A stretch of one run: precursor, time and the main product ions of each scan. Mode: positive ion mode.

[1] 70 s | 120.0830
BEGIN PEAKS
76.0148[34]
76.0240[38]
77.0429[1000]
78.0445[68]
80.0549[66]
80.0919[43]
81.0718[32]
91.0439[87]
91.0565[440]
92.0551[35]
92.0677[88]
93.0493[35]
101.0446[41]
102.0519[115]
103.0372[53]
103.0490[125]
103.0549[295]
103.0624[192]
105.0491[51]
117.0672[35]
118.0692[254]
120.0809[32]
END PEAKS

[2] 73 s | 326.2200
BEGIN PEAKS
168.0850[1000]
169.0884[115]
170.1014[148]
212.1485[778]
213.1517[114]
282.1548[62]
326.2212[153]
END PEAKS

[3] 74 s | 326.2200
BEGIN PEAKS
168.0854[1000]
169.0890[120]
170.1011[163]
212.1492[688]
213.1519[92]
282.1539[69]
326.2199[160]
END PEAKS

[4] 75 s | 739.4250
BEGIN PEAKS
70.0687[394]
84.0470[686]
86.1017[231]
91.0578[150]
102.0585[453]
115.0897[1000]
119.0527[110]
136.0795[978]
141.1068[105]
181.1046[91]
198.1293[129]
202.0918[96]
203.1110[88]
226.1228[701]
231.0923[109]
246.1324[88]
247.1157[211]
249.1660[272]
250.1380[84]
260.1487[81]
264.1415[82]
265.1468[79]
268.2701[121]
278.1454[94]
305.1919[84]
523.2675[114]
620.3212[89]
675.4484[111]
END PEAKS

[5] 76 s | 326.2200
BEGIN PEAKS
168.0851[1000]
169.0903[108]
170.1005[128]
212.1487[748]
213.1505[89]
282.1541[181]
283.1512[40]
326.2166[347]
END PEAKS

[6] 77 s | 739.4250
BEGIN PEAKS
70.0676[503]
84.0473[534]
86.0996[317]
91.0577[165]
101.0760[200]
102.0592[397]
115.0904[876]
130.0552[95]
136.0809[1000]
137.0815[149]
141.1061[119]
162.0960[93]
169.1008[139]
198.1287[127]
202.0872[119]
213.0949[120]
226.1224[627]
231.1007[110]
243.1175[97]
249.1651[412]
268.2709[246]
278.1596[170]
298.1515[100]
302.1452[94]
370.3097[141]
371.1708[93]
523.2775[127]
620.3237[192]
END PEAKS

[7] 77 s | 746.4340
BEGIN PEAKS
70.0681[352]
84.0488[372]
86.1001[97]
102.0576[355]
115.0904[1000]
136.0774[542]
169.1403[156]
181.1023[98]
198.1287[215]
203.1074[122]
219.2217[84]
226.1268[658]
230.0867[90]
231.1050[126]
243.1160[112]
246.1333[148]
247.1192[125]
249.1660[398]
254.2572[305]
260.1441[215]
265.1655[89]
292.1357[129]
356.2848[98]
389.2024[109]
412.2401[103]
523.2706[130]
620.3171[145]
661.4220[186]
END PEAKS

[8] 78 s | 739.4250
BEGIN PEAKS
70.0673[273]
84.0477[323]
91.0557[138]
102.0584[628]
115.0909[973]
119.0518[139]
136.0793[1000]
141.1083[145]
198.1310[165]
199.1142[127]
226.1225[448]
246.1247[202]
247.1119[176]
268.2706[146]
284.1259[145]
326.1418[125]
332.1179[121]
344.1720[176]
363.1797[168]
372.1633[141]
407.1985[132]
408.1873[128]
409.1785[125]
507.2720[122]
542.2785[129]
579.2797[190]
675.4503[192]
685.3514[161]
END PEAKS

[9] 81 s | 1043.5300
BEGIN PEAKS
94.0642[6]
227.9897[6]
242.1381[5]
472.1089[10]
488.2298[15]
562.3323[10]
568.2304[7]
576.3007[5]
914.4470[33]
954.4609[5]
955.4552[5]
969.4794[8]
971.4921[10]
972.5152[6]
981.4802[11]
982.4850[6]
997.5059[12]
999.4753[53]
1000.4985[5]
1014.5330[10]
1015.5191[68]
1016.5101[34]
1017.5387[6]
1025.5084[45]
1026.5038[40]
1026.8445[7]
1027.5195[10]
1043.5187[1000]
END PEAKS

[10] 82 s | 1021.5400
BEGIN PEAKS
136.0805[521]
143.0854[217]
184.2106[1000]
233.0966[328]
275.1072[273]
278.1228[764]
285.2613[440]
289.1237[232]
293.2230[620]
320.1279[252]
327.2703[359]
340.2705[365]
347.1377[266]
379.2734[243]
401.1155[217]
417.1640[361]
421.1789[230]
447.3158[260]
449.1724[278]
528.1932[226]
528.3448[212]
574.1793[317]
622.3227[269]
633.2181[212]
656.3721[304]
709.4020[234]
753.4100[226]
969.4732[241]
END PEAKS

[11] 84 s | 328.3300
BEGIN PEAKS
81.0721[138]
83.0871[94]
91.0564[267]
92.0554[116]
93.0686[94]
95.0906[300]
96.0876[285]
107.0899[147]
113.0679[149]
120.0658[120]
123.0884[92]
123.1245[110]
124.0830[265]
136.1183[101]
147.0838[184]
153.0607[101]
158.0600[160]
168.0324[94]
168.0788[219]
178.9607[123]
209.8768[1000]
210.8834[138]
245.9084[145]
282.3260[96]
286.0968[99]
298.3014[195]
310.3145[115]
311.3186[114]
END PEAKS

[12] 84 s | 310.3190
BEGIN PEAKS
81.0758[151]
82.0698[214]
84.0478[203]
91.0586[528]
95.0481[206]
105.0749[397]
114.0951[156]
117.0515[203]
132.0851[188]
150.1360[201]
161.1055[166]
165.0716[231]
167.0684[241]
174.0547[163]
180.0859[399]
193.0932[208]
203.0647[246]
204.0732[216]
205.0795[299]
206.0903[342]
209.8796[1000]
210.1293[186]
210.8855[563]
227.8893[246]
228.1451[186]
263.0877[259]
264.0934[191]
265.0990[208]
END PEAKS

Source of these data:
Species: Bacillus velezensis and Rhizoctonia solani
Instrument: Xevo G2 Q-Tof
Preparation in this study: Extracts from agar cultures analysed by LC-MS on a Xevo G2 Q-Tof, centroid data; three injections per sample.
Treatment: co-culture with R. solani
Setting: interaction zone
Data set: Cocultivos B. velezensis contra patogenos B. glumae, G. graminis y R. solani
